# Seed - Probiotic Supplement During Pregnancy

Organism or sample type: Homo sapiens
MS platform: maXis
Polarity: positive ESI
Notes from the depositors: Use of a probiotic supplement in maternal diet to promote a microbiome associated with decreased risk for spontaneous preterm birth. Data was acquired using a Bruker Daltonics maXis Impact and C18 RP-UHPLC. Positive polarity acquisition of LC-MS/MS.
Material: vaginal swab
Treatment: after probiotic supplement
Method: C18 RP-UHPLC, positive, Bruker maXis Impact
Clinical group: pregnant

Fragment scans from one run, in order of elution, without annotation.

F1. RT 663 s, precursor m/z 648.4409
m/z,INTENSITY [%]
648.4409,100
643.5303,1
643.4345,1
365.1380,1
337.1040,1
247.0461,1
233.1131,1
175.0710,1
117.9580,1
115.9610,1

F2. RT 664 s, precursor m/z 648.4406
m/z,INTENSITY [%]
648.4409,100
646.0958,1
621.4174,1
505.3328,1
409.2686,1
365.1394,1
337.1001,2
117.9605,1

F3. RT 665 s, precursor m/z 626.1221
m/z,INTENSITY [%]
624.0328,21
623.0316,100
622.0287,9
541.0062,11
540.0074,5

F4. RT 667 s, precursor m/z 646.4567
m/z,INTENSITY [%]
642.7805,37
585.4503,37
525.3519,47
467.3081,44
409.2735,44
389.2426,37
337.1070,100

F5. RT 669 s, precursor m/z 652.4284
m/z,INTENSITY [%]
650.1253,4
649.7745,8
649.4432,53
649.1101,100
648.7761,47
648.4426,10
337.1003,4

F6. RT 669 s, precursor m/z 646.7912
m/z,INTENSITY [%]
563.3745,59
438.2851,83
337.1007,100
313.1995,59
117.9546,63

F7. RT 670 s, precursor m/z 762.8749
m/z,INTENSITY [%]
758.5786,74
737.5190,61
563.3743,71
389.2458,62
351.2300,62
186.1243,100

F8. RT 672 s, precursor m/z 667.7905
m/z,INTENSITY [%]
667.7893,100
664.4622,5
648.7716,5
648.4564,5
648.1125,6
190.9025,5
117.9579,5

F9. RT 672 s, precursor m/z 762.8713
m/z,INTENSITY [%]
737.5089,49
699.9547,49
679.4622,73
621.4166,61
612.9203,50
525.3495,66
496.3316,56
467.3064,100
447.2869,64
186.1190,51

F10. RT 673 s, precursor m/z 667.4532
m/z,INTENSITY [%]
667.4565,100
648.7648,5
648.4412,5
648.1146,3

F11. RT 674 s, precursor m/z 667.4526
m/z,INTENSITY [%]
667.4540,100
648.7659,2
648.4518,2

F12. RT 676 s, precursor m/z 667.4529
m/z,INTENSITY [%]
667.4543,100
648.4609,1
438.2868,1
409.2621,1
311.2970,1
117.9605,1
117.0896,1

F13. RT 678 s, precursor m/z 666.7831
m/z,INTENSITY [%]
667.1191,99
666.7826,100
666.3456,7
665.9488,7

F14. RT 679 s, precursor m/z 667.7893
m/z,INTENSITY [%]
667.7886,100
447.2879,1

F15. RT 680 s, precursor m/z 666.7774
m/z,INTENSITY [%]
666.7833,100
664.4534,17
663.4647,19
525.3491,23
389.2502,16

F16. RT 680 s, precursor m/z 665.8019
m/z,INTENSITY [%]
663.4672,63
662.1516,53
389.2458,61
311.2934,100
216.9223,58
175.1294,57
135.0024,55

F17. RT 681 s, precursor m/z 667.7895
m/z,INTENSITY [%]
668.2520,1
668.1245,62
667.7898,100
667.6207,1
667.4542,84
667.3392,1
667.1215,2
666.7795,2

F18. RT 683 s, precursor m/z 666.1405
m/z,INTENSITY [%]
664.4713,62
663.4664,100
661.2720,74
643.2051,73
621.4261,71
496.3597,64
380.2400,87
129.9864,58

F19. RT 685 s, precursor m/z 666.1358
m/z,INTENSITY [%]
663.4612,100
663.0963,62
621.4174,70
554.8718,67
467.3064,73
438.7874,81
380.2509,89
365.1219,66
87.0429,60

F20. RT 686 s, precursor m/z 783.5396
m/z,INTENSITY [%]
783.5375,100
781.1884,17
780.6287,6
765.1939,15
764.8593,31
764.5208,44
764.1941,28
667.7800,8
216.9218,5
158.9661,4

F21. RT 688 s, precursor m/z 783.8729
m/z,INTENSITY [%]
783.8732,100
782.1797,4
781.1779,3
765.2000,12
764.8545,14
764.5246,17
764.1874,21
668.4584,4
667.7881,5
667.4509,4
226.9548,3
216.9200,6
125.0827,5

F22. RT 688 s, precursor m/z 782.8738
m/z,INTENSITY [%]
782.8689,100
781.1910,42
765.5347,21
765.1931,38
764.8611,86
764.5273,88
764.1898,75
667.4586,14
398.8333,10
129.9854,13

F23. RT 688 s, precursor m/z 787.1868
m/z,INTENSITY [%]
785.2070,10
784.8800,31
784.5424,40
784.2110,59
783.8729,100
783.5367,70
783.1882,5
765.5307,9
765.1955,18
764.8653,30
764.5249,45
764.1895,33
226.9493,5
125.0833,4
124.0856,6
123.0900,5

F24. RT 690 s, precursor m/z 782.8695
m/z,INTENSITY [%]
782.8692,100
781.1979,15
765.1911,10
764.8574,32
764.5300,55
764.1936,68
667.4495,12
226.9511,9

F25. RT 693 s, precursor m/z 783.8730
m/z,INTENSITY [%]
783.8720,100
782.1849,3
782.0335,2
781.2000,3
765.5483,2
765.5085,2
765.1977,3
764.8592,8
764.5344,8
764.1959,10
667.7940,2
309.9901,2
216.9202,3

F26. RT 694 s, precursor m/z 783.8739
m/z,INTENSITY [%]
783.8753,100
782.1824,2
781.1787,2
765.2002,2
764.8578,5
764.5284,8
764.1938,7
687.1394,2
226.9490,3
218.9172,2
216.9208,2
158.9601,3

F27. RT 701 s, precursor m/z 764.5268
m/z,INTENSITY [%]
764.5264,100
687.1351,2
226.9488,5
216.9183,3
158.9641,2
117.9556,2

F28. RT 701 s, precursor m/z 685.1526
m/z,INTENSITY [%]
681.8055,41
380.2428,71
371.2393,43
226.9494,100
216.9202,69
158.9609,44
129.9846,51
90.9767,58

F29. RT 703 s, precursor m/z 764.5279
m/z,INTENSITY [%]
764.5270,100
687.1421,4
265.9591,4
226.9509,8

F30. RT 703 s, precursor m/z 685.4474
m/z,INTENSITY [%]
685.4399,100
682.1519,22
681.4940,24
679.4423,14
505.3380,14
467.3071,29
447.2914,17
226.9476,53
216.9196,32
129.9855,18
